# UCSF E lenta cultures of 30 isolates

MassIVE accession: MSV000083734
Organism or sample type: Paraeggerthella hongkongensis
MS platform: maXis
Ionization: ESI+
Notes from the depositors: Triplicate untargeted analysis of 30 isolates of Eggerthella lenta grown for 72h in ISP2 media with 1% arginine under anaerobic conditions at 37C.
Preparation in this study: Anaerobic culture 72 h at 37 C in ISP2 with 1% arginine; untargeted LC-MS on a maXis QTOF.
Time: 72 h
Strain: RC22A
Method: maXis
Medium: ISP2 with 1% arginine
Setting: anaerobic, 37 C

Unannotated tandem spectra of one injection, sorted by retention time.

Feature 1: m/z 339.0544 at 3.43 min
Peak: 149.0550 / 26,
Peak: 169.0792 / 40,
Peak: 194.0637 / 28,
Peak: 261.9941 / 25,
Peak: 300.0663 / 28,
Peak: 302.0568 / 57,
Peak: 322.0853 / 27,
Peak: 337.1060 / 28,
Peak: 337.1690 / 29,
Peak: 339.0533 / 999

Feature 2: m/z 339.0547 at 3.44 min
Peak: 123.0795 / 65,
Peak: 182.0803 / 51,
Peak: 216.0255 / 38,
Peak: 239.1073 / 55,
Peak: 302.0558 / 45,
Peak: 303.0538 / 48,
Peak: 337.0898 / 55,
Peak: 337.1200 / 43,
Peak: 337.1546 / 67,
Peak: 339.0557 / 999

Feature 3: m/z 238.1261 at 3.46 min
Peak: 113.0204 / 33,
Peak: 123.0826 / 31,
Peak: 136.9304 / 56,
Peak: 156.9751 / 41,
Peak: 165.9809 / 36,
Peak: 176.1082 / 36,
Peak: 181.1081 / 34,
Peak: 186.1269 / 36,
Peak: 194.0912 / 38,
Peak: 238.1258 / 999

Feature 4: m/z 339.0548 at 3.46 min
Peak: 172.0743 / 216,
Peak: 178.1236 / 444,
Peak: 193.0832 / 224,
Peak: 196.0357 / 232,
Peak: 223.0973 / 276,
Peak: 227.0836 / 192,
Peak: 256.1681 / 208,
Peak: 283.1800 / 248,
Peak: 337.0977 / 356,
Peak: 339.0529 / 999

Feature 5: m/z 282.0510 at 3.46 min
Peak: 97.0632 / 876,
Peak: 128.9854 / 769,
Peak: 165.0569 / 999,
Peak: 178.1319 / 738,
Peak: 191.0012 / 846,
Peak: 205.0028 / 891,
Peak: 209.0163 / 846,
Peak: 261.1278 / 676,
Peak: 266.9998 / 722,
Peak: 280.0171 / 738

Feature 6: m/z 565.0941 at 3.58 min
Peak: 114.9518 / 152,
Peak: 130.9837 / 304,
Peak: 188.9720 / 133,
Peak: 262.9901 / 206,
Peak: 279.0220 / 592,
Peak: 297.0320 / 521,
Peak: 315.0440 / 331,
Peak: 325.0273 / 999,
Peak: 326.0281 / 175,
Peak: 501.0785 / 268

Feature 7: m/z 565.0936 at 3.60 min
Peak: 130.9838 / 251,
Peak: 262.9901 / 135,
Peak: 279.0218 / 527,
Peak: 297.0326 / 507,
Peak: 315.0432 / 346,
Peak: 325.0277 / 999,
Peak: 326.0279 / 161,
Peak: 327.0253 / 164,
Peak: 501.0812 / 329,
Peak: 502.0812 / 157

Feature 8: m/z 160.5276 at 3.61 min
Peak: 75.0256 / 116,
Peak: 130.9840 / 40,
Peak: 133.0156 / 66,
Peak: 140.0145 / 101,
Peak: 149.0203 / 202,
Peak: 150.0157 / 54,
Peak: 158.0248 / 999,
Peak: 159.0249 / 85

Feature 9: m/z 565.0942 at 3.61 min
Peak: 130.9838 / 165,
Peak: 262.9887 / 123,
Peak: 279.0214 / 202,
Peak: 297.0324 / 364,
Peak: 315.0406 / 182,
Peak: 325.0273 / 999,
Peak: 326.0274 / 180,
Peak: 327.0277 / 107,
Peak: 501.0765 / 331,
Peak: 502.0789 / 131

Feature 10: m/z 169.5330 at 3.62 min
Peak: 86.0338 / 50,
Peak: 110.9751 / 47,
Peak: 130.9822 / 94,
Peak: 140.0158 / 164,
Peak: 148.9764 / 46,
Peak: 149.0194 / 320,
Peak: 158.0248 / 999,
Peak: 159.0243 / 67,
Peak: 167.0316 / 439,
Peak: 168.0316 / 109

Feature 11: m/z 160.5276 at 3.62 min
Peak: 75.0259 / 193,
Peak: 114.9538 / 45,
Peak: 130.9838 / 61,
Peak: 132.9642 / 63,
Peak: 133.0112 / 46,
Peak: 140.0137 / 213,
Peak: 149.0200 / 373,
Peak: 149.0450 / 57,
Peak: 158.0251 / 999,
Peak: 159.0239 / 77

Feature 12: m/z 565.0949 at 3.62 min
Peak: 114.9519 / 163,
Peak: 130.9833 / 430,
Peak: 188.9701 / 173,
Peak: 262.9880 / 212,
Peak: 279.0213 / 677,
Peak: 297.0304 / 607,
Peak: 315.0438 / 321,
Peak: 325.0279 / 999,
Peak: 326.0271 / 165,
Peak: 501.0790 / 430

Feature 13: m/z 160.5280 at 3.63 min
Peak: 75.0256 / 180,
Peak: 114.9512 / 90,
Peak: 132.9645 / 42,
Peak: 133.0136 / 67,
Peak: 140.0159 / 128,
Peak: 149.0202 / 326,
Peak: 158.0253 / 999,
Peak: 159.0224 / 106

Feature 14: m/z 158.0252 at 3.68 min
Peak: 75.0243 / 500,
Peak: 88.0774 / 321,
Peak: 99.0390 / 238,
Peak: 114.9512 / 262,
Peak: 132.9634 / 494,
Peak: 133.0111 / 303,
Peak: 140.0148 / 309,
Peak: 149.0197 / 999,
Peak: 149.0462 / 268,
Peak: 158.0246 / 886

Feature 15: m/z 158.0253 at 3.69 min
Peak: 75.0247 / 154,
Peak: 93.0688 / 88,
Peak: 101.0646 / 88,
Peak: 102.0926 / 117,
Peak: 114.9535 / 250,
Peak: 140.0135 / 211,
Peak: 141.0000 / 94,
Peak: 146.0434 / 92,
Peak: 149.0184 / 465,
Peak: 158.0244 / 999

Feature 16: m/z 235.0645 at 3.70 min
Peak: 133.0142 / 137,
Peak: 159.0792 / 134,
Peak: 177.0829 / 131,
Peak: 189.0191 / 154,
Peak: 191.0023 / 511,
Peak: 207.0336 / 882,
Peak: 208.0343 / 250,
Peak: 209.0112 / 197,
Peak: 225.0428 / 999,
Peak: 226.0442 / 501

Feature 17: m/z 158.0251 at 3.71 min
Peak: 75.0264 / 74,
Peak: 91.0568 / 86,
Peak: 93.0362 / 156,
Peak: 114.9517 / 133,
Peak: 125.0538 / 90,
Peak: 140.0158 / 246,
Peak: 141.0105 / 152,
Peak: 149.0204 / 224,
Peak: 151.0206 / 94,
Peak: 158.0249 / 999

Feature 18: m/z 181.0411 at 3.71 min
Peak: 75.0251 / 199,
Peak: 130.9832 / 121,
Peak: 140.0134 / 170,
Peak: 141.0134 / 69,
Peak: 149.0192 / 372,
Peak: 151.0237 / 72,
Peak: 158.0247 / 999,
Peak: 159.0238 / 128,
Peak: 167.0299 / 635,
Peak: 168.0258 / 68

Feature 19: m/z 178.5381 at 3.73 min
Peak: 75.0255 / 646,
Peak: 109.0276 / 223,
Peak: 114.9500 / 447,
Peak: 130.9837 / 384,
Peak: 140.0137 / 681,
Peak: 141.9932 / 196,
Peak: 149.0240 / 302,
Peak: 149.0446 / 270,
Peak: 158.0249 / 999,
Peak: 167.0320 / 568

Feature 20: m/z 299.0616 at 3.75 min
Peak: 178.9632 / 322,
Peak: 248.9891 / 164,
Peak: 250.9670 / 599,
Peak: 267.0008 / 483,
Peak: 267.9979 / 147,
Peak: 268.9803 / 482,
Peak: 278.9748 / 221,
Peak: 285.0117 / 999,
Peak: 286.0099 / 312,
Peak: 299.0646 / 161

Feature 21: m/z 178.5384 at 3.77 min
Peak: 75.0251 / 684,
Peak: 114.9496 / 553,
Peak: 130.9830 / 295,
Peak: 132.9609 / 211,
Peak: 137.0952 / 239,
Peak: 140.0149 / 390,
Peak: 149.0199 / 836,
Peak: 158.0250 / 999,
Peak: 167.0292 / 474,
Peak: 172.9387 / 223

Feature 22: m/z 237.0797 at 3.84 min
Peak: 190.9985 / 295,
Peak: 193.0152 / 999,
Peak: 207.0323 / 273,
Peak: 209.0150 / 517,
Peak: 211.0276 / 476,
Peak: 225.0424 / 635,
Peak: 226.0452 / 283,
Peak: 227.0225 / 605,
Peak: 228.0202 / 241,
Peak: 237.0818 / 908

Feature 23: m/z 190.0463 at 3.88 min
Peak: 132.9641 / 376,
Peak: 141.0049 / 512,
Peak: 149.0447 / 482,
Peak: 150.0106 / 999,
Peak: 158.0235 / 495,
Peak: 159.0139 / 739,
Peak: 168.0198 / 640,
Peak: 168.0554 / 470,
Peak: 169.0152 / 393,
Peak: 176.0361 / 700

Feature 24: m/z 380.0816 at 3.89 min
Peak: 158.0239 / 240,
Peak: 188.9713 / 294,
Peak: 252.0347 / 250,
Peak: 253.0256 / 361,
Peak: 260.0479 / 426,
Peak: 261.0445 / 361,
Peak: 262.0297 / 246,
Peak: 269.0539 / 999,
Peak: 278.0592 / 551,
Peak: 378.2248 / 479

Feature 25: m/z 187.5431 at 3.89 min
Peak: 75.0241 / 195,
Peak: 114.9520 / 400,
Peak: 128.0383 / 204,
Peak: 147.0670 / 999,
Peak: 149.0447 / 386,
Peak: 150.0080 / 519,
Peak: 159.0089 / 275,
Peak: 161.0627 / 213,
Peak: 166.0135 / 306,
Peak: 167.0557 / 306

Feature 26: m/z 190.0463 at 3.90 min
Peak: 91.0558 / 389,
Peak: 114.9512 / 999,
Peak: 141.0058 / 465,
Peak: 149.0429 / 540,
Peak: 150.0089 / 741,
Peak: 150.9749 / 509,
Peak: 159.0164 / 509,
Peak: 167.0564 / 364,
Peak: 168.0160 / 798,
Peak: 179.0393 / 502

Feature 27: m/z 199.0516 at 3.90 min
Peak: 114.9529 / 252,
Peak: 115.9552 / 194,
Peak: 141.0049 / 127,
Peak: 150.0083 / 192,
Peak: 159.0179 / 281,
Peak: 168.0190 / 649,
Peak: 170.9631 / 127,
Peak: 188.9724 / 580,
Peak: 190.9485 / 999,
Peak: 192.9294 / 179

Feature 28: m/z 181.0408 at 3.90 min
Peak: 75.0261 / 301,
Peak: 114.9519 / 462,
Peak: 132.9638 / 156,
Peak: 141.0031 / 223,
Peak: 149.0185 / 305,
Peak: 158.0246 / 999,
Peak: 159.0175 / 428,
Peak: 167.0310 / 735,
Peak: 168.0197 / 903,
Peak: 176.0360 / 188

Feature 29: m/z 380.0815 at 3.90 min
Peak: 207.0335 / 263,
Peak: 251.0448 / 215,
Peak: 252.0287 / 367,
Peak: 253.0216 / 235,
Peak: 260.0490 / 697,
Peak: 261.0438 / 445,
Peak: 269.0539 / 999,
Peak: 278.0600 / 676,
Peak: 281.0023 / 232,
Peak: 378.2235 / 250

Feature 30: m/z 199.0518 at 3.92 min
Peak: 114.9521 / 244,
Peak: 115.9565 / 179,
Peak: 131.9988 / 373,
Peak: 140.0157 / 170,
Peak: 141.1548 / 151,
Peak: 150.0095 / 157,
Peak: 159.0125 / 237,
Peak: 168.0212 / 956,
Peak: 188.9716 / 999,
Peak: 190.9485 / 851
